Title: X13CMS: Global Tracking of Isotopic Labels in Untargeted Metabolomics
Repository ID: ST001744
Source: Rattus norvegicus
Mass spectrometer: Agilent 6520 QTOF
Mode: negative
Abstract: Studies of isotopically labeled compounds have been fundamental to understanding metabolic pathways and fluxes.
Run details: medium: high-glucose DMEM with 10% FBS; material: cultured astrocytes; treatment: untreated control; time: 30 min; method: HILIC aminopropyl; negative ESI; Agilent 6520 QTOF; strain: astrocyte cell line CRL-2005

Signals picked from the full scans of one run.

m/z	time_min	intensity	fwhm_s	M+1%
813.707	19.26	2.4e3	10	-
484.940	19.28	3.9e3	70	-
778.788	19.28	3.9e3	16	58
542.897	19.28	2.8e3	83	-
424.981	19.29	6.9e3	77	-
753.752	19.29	3.1e3	23	-
349.884	19.29	2.7e3	45	-
154.027	19.31	3.6e3	39	-
564.939	19.31	2.8e3	44	-
367.024	19.32	1.1e4	83	-
813.693	19.32	2.5e3	12	-
842.686	19.34	2.7e3	13	-
177.015	19.34	2.7e3	15	-
511.027	19.36	2.7e3	10	-
1008.775	19.36	2.4e3	8	-
877.503	19.37	3.4e3	56	-
987.571	19.37	2.6e3	12	-
985.602	19.37	2.4e3	50	-
482.938	19.39	3.9e3	71	-
811.716	19.39	3.2e3	41	-
878.493	19.39	2.4e3	13	-
727.641	19.40	2.8e3	10	-
600.853	19.40	2.4e3	53	-
643.660	19.42	2.5e3	22	-
674.587	19.43	3.0e3	14	-
781.757	19.43	2.8e3	5	-
702.572	19.43	2.5e3	7	-
759.614	19.45	3.2e3	20	-
989.536	19.45	2.9e3	64	-
696.739	19.45	2.6e3	24	-
1017.532	19.45	2.6e3	14	-
645.647	19.45	2.4e3	10	-
845.562	19.46	3.2e3	10	-
784.675	19.46	3.1e3	17	-
731.632	19.46	2.6e3	6	-
749.789	19.46	2.4e3	18	-
875.526	19.48	3.9e3	47	-
903.530	19.48	3.3e3	22	-
701.639	19.48	3.2e3	23	68
820.484	19.48	2.6e3	35	82
540.892	19.48	2.6e3	47	-
960.528	19.50	2.7e3	35	-
490.976	19.51	3.0e3	22	-
691.826	19.51	2.6e3	35	-
1188.477	19.51	2.4e3	38	-
88.040	19.53	5.2e3	82	-
900.534	19.53	5.0e3	14	-
1140.341	19.53	3.1e3	45	-
935.481	19.53	2.8e3	15	-
261.049	19.54	6.6e3	8	-
674.668	19.54	4.4e3	21	-
842.674	19.54	3.8e3	15	-
460.897	19.54	3.7e3	41	-
703.585	19.54	2.8e3	24	-
959.555	19.54	2.7e3	37	-
873.572	19.54	2.7e3	18	-
1082.378	19.54	2.6e3	30	-
961.510	19.54	2.3e3	41	-
754.707	19.56	3.5e3	72	-
701.644	19.56	3.4e3	22	-
988.540	19.56	3.0e3	66	-
1136.366	19.56	2.9e3	37	71
929.591	19.56	2.5e3	51	-
704.570	19.56	2.5e3	31	-
784.757	19.57	2.8e3	22	-
870.623	19.57	2.8e3	8	-
698.661	19.57	2.7e3	18	-
645.624	19.57	2.4e3	18	-
753.740	19.59	3.3e3	21	-
847.536	19.59	3.0e3	22	-
901.589	19.59	3.0e3	60	-
849.486	19.59	2.8e3	13	-
958.592	19.59	2.8e3	24	-
931.556	19.59	2.7e3	36	-
675.591	19.59	2.7e3	32	-
834.811	19.59	2.5e3	21	-
644.614	19.59	2.4e3	33	-
666.765	19.61	3.4e3	9	-
903.528	19.61	3.3e3	26	-
872.608	19.61	2.8e3	30	-
1190.466	19.61	2.5e3	69	-
844.571	19.62	4.7e3	15	-
458.891	19.62	3.0e3	67	-
518.851	19.62	3.0e3	82	-
783.686	19.62	2.9e3	6	-
727.672	19.62	2.8e3	14	-
692.821	19.62	2.8e3	6	-
673.594	19.62	2.8e3	36	-
1017.530	19.62	2.7e3	20	-
756.660	19.62	2.7e3	20	-
179.053	19.62	2.6e3	73	-
835.804	19.62	2.5e3	17	-
694.740	19.62	2.4e3	41	-
460.893	19.64	3.6e3	40	-
1020.449	19.64	3.2e3	29	57
876.525	19.64	3.0e3	44	-
400.936	19.65	5.7e3	73	-
790.574	19.65	5.1e3	54	-
812.672	19.65	3.1e3	23	-
932.517	19.65	3.0e3	33	-
930.567	19.65	3.0e3	68	-
935.483	19.65	2.5e3	28	-
760.614	19.65	2.4e3	41	-
897.686	19.67	3.1e3	56	-
726.643	19.68	6.1e3	49	-
698.662	19.68	3.3e3	13	-
933.498	19.68	3.3e3	58	-
845.566	19.68	3.2e3	14	-
813.671	19.68	3.0e3	58	-
731.624	19.68	3.0e3	39	-
1018.534	19.68	2.9e3	33	-
899.637	19.68	2.6e3	46	-
697.726	19.68	2.4e3	12	-
725.729	19.70	3.4e3	40	-
783.682	19.70	3.0e3	19	-
871.627	19.70	3.0e3	63	-
695.767	19.70	2.9e3	15	-
1074.535	19.70	2.7e3	35	-
987.558	19.70	2.6e3	23	-
868.697	19.70	2.5e3	20	-
870.636	19.70	2.5e3	6	-
402.937	19.71	5.5e3	68	-
755.702	19.71	3.3e3	42	-
958.604	19.71	2.9e3	18	-
697.735	19.71	2.7e3	23	-
785.639	19.71	2.7e3	6	-
342.979	19.73	9.9e3	81	-
900.539	19.73	4.8e3	10	-
843.629	19.73	3.2e3	23	-
696.744	19.73	3.1e3	62	-
900.671	19.75	4.0e3	27	-
667.766	19.75	2.9e3	67	-
638.784	19.75	2.7e3	60	-
842.680	19.76	4.3e3	12	-
810.742	19.76	3.0e3	66	-
933.506	19.76	2.7e3	6	-
886.867	19.78	2.9e3	18	-
749.795	19.79	3.5e3	8	-
752.778	19.79	3.4e3	23	-
808.758	19.79	3.2e3	49	-
841.672	19.79	2.7e3	36	-
628.941	19.79	2.4e3	43	-
956.640	19.81	4.3e3	64	-
776.834	19.81	3.9e3	9	-
922.758	19.81	2.9e3	42	77
756.674	19.81	2.8e3	17	-
894.726	19.82	4.2e3	8	49
1005.791	19.82	2.5e3	33	-
1070.567	19.82	2.4e3	66	-
344.979	19.84	6.9e3	69	-
395.113	19.84	4.7e3	64	-
841.687	19.84	2.7e3	22	-
184.039	19.84	2.6e3	56	-
811.726	19.84	2.5e3	15	-
204.022	19.86	1.1e4	78	-
380.889	19.86	1.0e4	64	-
511.026	19.86	3.2e3	68	-
132.006	19.86	3.2e3	8	-
748.859	19.86	3.1e3	21	-
893.785	19.86	3.0e3	30	-
807.813	19.86	2.8e3	8	-
834.837	19.87	3.9e3	8	-
775.864	19.87	3.9e3	28	-
693.823	19.87	3.8e3	77	-
809.747	19.87	3.5e3	60	-
859.889	19.87	2.8e3	25	-
695.749	19.89	2.7e3	8	-
750.796	19.90	4.1e3	48	-
865.789	19.90	3.1e3	50	-
807.828	19.90	2.9e3	7	-
513.024	19.90	2.7e3	57	-
952.742	19.90	2.6e3	12	-
977.800	19.90	2.5e3	30	-
1062.774	19.90	2.5e3	17	-
636.787	19.90	2.4e3	42	-
1116.870	19.92	4.0e3	31	-
477.116	19.92	2.9e3	71	-
830.907	19.93	1.1e4	29	-
714.990	19.93	5.9e3	29	-
440.843	19.93	5.6e3	67	-
490.979	19.93	5.4e3	37	-
770.951	19.93	5.3e3	29	52
1004.789	19.93	5.2e3	37	-
712.991	19.93	4.7e3	28	-
889.865	19.93	4.5e3	28	-
777.850	19.93	4.2e3	36	-
433.021	19.93	3.1e3	40	-
535.073	19.93	3.0e3	66	-
1007.778	19.93	2.8e3	34	-
1118.861	19.93	2.8e3	29	-
228.066	19.95	5.3e3	90	-
655.033	19.95	4.6e3	28	-
1058.911	19.95	4.5e3	28	41
806.835	19.95	4.4e3	33	-
119.038	19.95	4.0e3	17	-
748.869	19.95	3.7e3	23	-
605.902	19.95	3.5e3	38	-
776.933	19.95	3.3e3	4	-
597.075	19.95	3.3e3	35	-
775.936	19.95	2.7e3	9	-
